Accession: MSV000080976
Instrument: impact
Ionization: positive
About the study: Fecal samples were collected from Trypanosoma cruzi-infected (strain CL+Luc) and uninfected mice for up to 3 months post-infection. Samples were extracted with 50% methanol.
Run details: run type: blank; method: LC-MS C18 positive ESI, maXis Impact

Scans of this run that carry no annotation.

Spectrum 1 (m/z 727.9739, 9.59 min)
peak_list <- data.frame(x = c(87.0497, 88.0555, 145.0879, 184.0768, 200.1239, 203.1313, 261.1754, 339.2923, 341.1917, 418.2571, 430.8618, 475.2962, 542.4939, 649.4100, 666.4794, 704.4734, 704.9646, 707.4637, 724.8192, 725.4723, 727.9761),
  ab = c(286, 23, 21, 68, 44, 55, 31, 24, 27, 19, 21, 20, 25, 27, 27, 48, 36, 22, 24, 24, 1000))

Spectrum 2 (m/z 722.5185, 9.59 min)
peak_list <- data.frame(x = c(87.0497, 88.0532, 117.0957, 145.0873, 184.0779, 203.1295, 229.1450, 233.1766, 261.1721, 341.1903, 361.2734, 591.3656, 704.9780, 719.4980),
  ab = c(1000, 76, 74, 80, 475, 249, 75, 88, 117, 89, 71, 71, 84, 110))

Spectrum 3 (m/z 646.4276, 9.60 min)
peak_list <- data.frame(x = c(99.0868, 157.1266, 623.4249, 623.9335, 646.4297),
  ab = c(53, 113, 87, 46, 1000))

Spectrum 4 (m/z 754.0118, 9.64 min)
peak_list <- data.frame(x = c(87.0496, 117.0943, 175.1356, 184.0769, 200.1277, 203.1304, 229.1422, 233.1818, 261.1776, 291.2225, 417.2465, 475.2863, 733.4868, 733.9863, 737.4883),
  ab = c(1000, 139, 70, 332, 70, 163, 70, 67, 72, 62, 62, 88, 74, 74, 60))

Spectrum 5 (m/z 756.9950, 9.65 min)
peak_list <- data.frame(x = c(87.0496, 115.0792, 117.0945, 145.0895, 157.1271, 175.1347, 184.0754, 185.0802, 200.1232, 203.1338, 204.1377, 261.1739, 359.2010, 380.2459, 409.2654, 438.2852, 447.2971, 467.3087, 496.3279, 505.3476, 563.3754, 591.3694, 733.4913, 733.9978, 756.9955),
  ab = c(247, 23, 37, 48, 24, 22, 226, 22, 25, 98, 21, 36, 23, 20, 24, 28, 21, 20, 33, 22, 24, 22, 36, 42, 1000))

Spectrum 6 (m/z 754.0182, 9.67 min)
peak_list <- data.frame(x = c(81.0357, 87.0497, 88.0515, 99.0878, 115.0796, 117.0945, 145.0909, 146.9845, 157.1242, 175.1376, 184.0766, 184.8924, 200.1249, 203.1320, 229.1445, 233.1770, 244.1729, 255.1626, 261.1686, 341.1967, 733.5042, 733.9907, 754.0242),
  ab = c(61, 1000, 79, 79, 79, 213, 63, 91, 74, 298, 313, 69, 140, 368, 126, 148, 74, 74, 154, 125, 111, 173, 63))

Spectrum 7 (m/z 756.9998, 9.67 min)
peak_list <- data.frame(x = c(81.0355, 87.0491, 88.0527, 115.0801, 117.0962, 145.0919, 175.1371, 184.0773, 200.1227, 203.1317, 229.1461, 233.1734, 255.1598, 261.1694, 341.1925, 359.2124, 380.2448, 399.2321, 417.2515, 447.2949, 591.3714, 708.4630, 733.4914, 733.9976, 734.4893, 737.5148, 754.0220, 756.9981),
  ab = c(20, 279, 19, 22, 59, 23, 23, 212, 22, 66, 21, 30, 19, 31, 39, 19, 24, 23, 26, 30, 21, 25, 33, 23, 19, 19, 19, 1000))

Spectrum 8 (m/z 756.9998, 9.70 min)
peak_list <- data.frame(x = c(81.0382, 87.0497, 88.0542, 99.0873, 117.0891, 145.0889, 175.1352, 184.0783, 186.1284, 200.1232, 203.1303, 229.1420, 233.1751, 258.1646, 261.1688, 341.1959, 342.2162, 371.2439, 417.2439, 447.2882, 457.2864, 475.2864, 505.3328, 591.3687, 649.3910, 679.4604, 733.5037, 733.9915, 734.4828, 754.0192, 754.5337, 756.9962),
  ab = c(31, 360, 19, 17, 19, 18, 17, 147, 17, 25, 57, 30, 21, 17, 21, 25, 22, 18, 32, 25, 29, 35, 23, 31, 17, 19, 39, 20, 25, 24, 22, 1000))

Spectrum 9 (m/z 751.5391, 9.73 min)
peak_list <- data.frame(x = c(87.0498, 99.0833, 117.0979, 145.0901, 175.1360, 184.0800, 200.1286, 203.1323, 229.1486, 261.1713, 341.1963, 359.2069, 417.2442, 733.9885, 748.4985),
  ab = c(1000, 106, 272, 169, 270, 208, 209, 516, 141, 179, 96, 149, 150, 104, 135))

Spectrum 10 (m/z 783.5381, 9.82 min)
peak_list <- data.frame(x = c(87.0496, 88.0542, 117.0946, 145.0882, 146.9829, 157.1264, 175.1378, 184.0766, 200.1258, 203.1302, 229.1467, 261.1720, 319.2254, 341.1965, 762.5073, 765.5020, 783.5266),
  ab = c(1000, 59, 150, 116, 78, 103, 81, 370, 129, 262, 73, 81, 70, 56, 62, 80, 143))

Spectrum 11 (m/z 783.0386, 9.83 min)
peak_list <- data.frame(x = c(81.0381, 87.0498, 101.1023, 115.0802, 117.0964, 145.0898, 175.1365, 184.0750, 200.1250, 203.1315, 204.1355, 229.1477, 233.1821, 255.1651, 261.1705, 291.2257, 319.2125, 341.1937, 417.2466, 475.2849, 533.3353, 573.3583, 649.4033, 762.5178, 763.0216, 764.5200, 765.4912, 780.5338, 783.0405),
  ab = c(114, 1000, 62, 59, 195, 152, 137, 235, 228, 534, 83, 82, 86, 61, 103, 95, 82, 108, 84, 69, 100, 58, 62, 172, 85, 62, 67, 62, 58))

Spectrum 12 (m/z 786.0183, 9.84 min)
peak_list <- data.frame(x = c(81.0369, 87.0500, 88.0523, 117.0963, 145.0896, 184.0765, 200.1249, 203.1295, 204.1318, 229.1483, 258.1669, 261.1741, 319.2094, 341.1982, 399.2321, 417.2454, 515.3271, 533.3211, 591.3746, 762.5114, 763.0151, 763.5079, 764.5466, 782.8511, 783.0402, 783.1914, 783.5319, 783.8640, 784.1952, 786.0165),
  ab = c(29, 212, 33, 19, 56, 96, 21, 69, 22, 25, 25, 29, 26, 35, 17, 19, 18, 18, 21, 39, 27, 30, 23, 36, 30, 44, 79, 55, 37, 1000))

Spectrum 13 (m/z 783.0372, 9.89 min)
peak_list <- data.frame(x = c(81.0367, 87.0504, 99.0849, 115.0769, 117.0951, 175.1334, 184.0747, 200.1240, 203.1302, 229.1478, 233.1826, 261.1728, 287.1918, 319.2153, 341.1938, 371.2414, 475.2867, 533.3203, 764.5344, 779.5345),
  ab = c(247, 1000, 143, 105, 253, 94, 248, 300, 518, 98, 90, 245, 84, 152, 130, 82, 188, 89, 90, 87))

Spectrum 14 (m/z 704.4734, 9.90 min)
peak_list <- data.frame(x = c(99.0869, 157.1273, 184.0767, 226.9553, 704.4689),
  ab = c(118, 155, 229, 80, 1000))

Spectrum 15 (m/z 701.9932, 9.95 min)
peak_list <- data.frame(x = c(99.0864, 115.0805, 157.1267, 175.1380, 177.1244, 184.0766, 226.9533, 681.4554, 698.4549, 698.9572, 699.4484, 699.9448),
  ab = c(223, 157, 691, 153, 163, 438, 354, 155, 759, 1000, 586, 201))

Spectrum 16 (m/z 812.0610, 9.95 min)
peak_list <- data.frame(x = c(87.0499, 115.0791, 117.0966, 175.1363, 184.0749, 203.1299, 204.1366, 229.1399, 233.1790, 261.1721, 319.2202, 341.1927, 417.2458, 649.4122, 708.4692, 792.0453),
  ab = c(1000, 80, 170, 65, 197, 265, 70, 74, 128, 114, 81, 79, 87, 94, 66, 113))

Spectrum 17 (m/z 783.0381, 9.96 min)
peak_list <- data.frame(x = c(87.0493, 115.0781, 117.0959, 184.0764, 200.1238, 203.1297, 233.1805, 341.1924, 357.0697, 737.5174, 762.4954, 781.1858),
  ab = c(1000, 188, 459, 276, 285, 563, 190, 213, 211, 206, 195, 583))

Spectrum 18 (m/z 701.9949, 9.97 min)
peak_list <- data.frame(x = c(87.0489, 115.0798, 157.1269, 158.9664, 184.0752, 226.9519, 681.9698, 698.4474, 698.9517, 699.4581, 699.9620, 700.4542),
  ab = c(137, 194, 387, 141, 354, 394, 174, 777, 1000, 493, 182, 139))

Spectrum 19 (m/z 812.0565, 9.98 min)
peak_list <- data.frame(x = c(87.0492, 117.0952, 145.0924, 175.1386, 184.0764, 200.1231, 203.1308, 229.1483, 261.1717, 341.1960, 808.5588),
  ab = c(1000, 132, 135, 93, 112, 219, 473, 108, 176, 108, 86))

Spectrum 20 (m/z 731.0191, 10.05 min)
peak_list <- data.frame(x = c(87.0502, 99.0849, 157.1239, 215.1677, 226.9551, 710.4901, 727.4760, 727.9744, 728.4808, 728.9854, 729.4844),
  ab = c(219, 203, 420, 188, 203, 113, 1000, 742, 449, 323, 119))

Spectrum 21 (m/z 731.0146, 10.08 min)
peak_list <- data.frame(x = c(157.1263, 184.0774, 184.8934, 206.1419, 226.9526, 727.4712, 727.9713, 728.4737, 728.9867),
  ab = c(416, 102, 121, 100, 124, 577, 1000, 338, 201))

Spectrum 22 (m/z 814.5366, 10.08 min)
peak_list <- data.frame(x = c(87.0499, 145.0896, 184.0742, 203.1322, 261.1734, 591.3719, 733.4902, 812.5601, 814.5356),
  ab = c(229, 42, 46, 87, 34, 35, 42, 34, 1000))

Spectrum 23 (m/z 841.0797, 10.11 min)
peak_list <- data.frame(x = c(87.0494, 117.0968, 145.0904, 175.1348, 200.1244, 203.1307, 233.1774, 261.1703, 417.2456, 591.3801, 660.7039, 783.8726, 820.5474, 841.0895),
  ab = c(1000, 141, 138, 110, 108, 319, 82, 174, 79, 69, 71, 118, 90, 111))

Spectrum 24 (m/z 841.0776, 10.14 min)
peak_list <- data.frame(x = c(87.0499, 117.0947, 145.0909, 200.1241, 203.1293, 226.9532, 233.1771, 261.1740, 341.1904, 417.2462, 457.2752, 649.4142, 783.5308, 783.8685),
  ab = c(1000, 78, 90, 106, 430, 84, 80, 97, 100, 81, 84, 72, 106, 84))

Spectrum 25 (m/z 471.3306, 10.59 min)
peak_list <- data.frame(x = c(135.0101, 222.9102, 469.3157, 471.3302),
  ab = c(68, 55, 74, 1000))

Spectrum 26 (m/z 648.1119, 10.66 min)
peak_list <- data.frame(x = c(117.0938, 158.9671, 175.1363, 226.9545, 242.9242, 313.2016, 484.7324, 646.4312, 648.1027),
  ab = c(62, 66, 62, 61, 53, 58, 59, 256, 1000))

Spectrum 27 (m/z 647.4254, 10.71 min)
peak_list <- data.frame(x = c(87.0503, 157.1055, 226.9576, 233.1777, 563.3675, 611.3927, 623.9214, 647.4280),
  ab = c(164, 77, 87, 68, 77, 120, 69, 1000))

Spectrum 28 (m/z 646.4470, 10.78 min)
peak_list <- data.frame(x = c(87.0487, 90.9810, 117.0942, 158.9658, 611.8798, 632.4224),
  ab = c(1000, 546, 881, 539, 546, 579))

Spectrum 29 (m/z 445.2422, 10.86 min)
peak_list <- data.frame(x = c(175.0380, 399.2377, 443.3329, 445.2400),
  ab = c(50, 310, 329, 1000))

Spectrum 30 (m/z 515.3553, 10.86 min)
peak_list <- data.frame(x = c(158.9660, 176.0671, 262.8697, 469.3036, 513.3466, 513.3756, 515.3544),
  ab = c(55, 52, 48, 46, 49, 66, 1000))
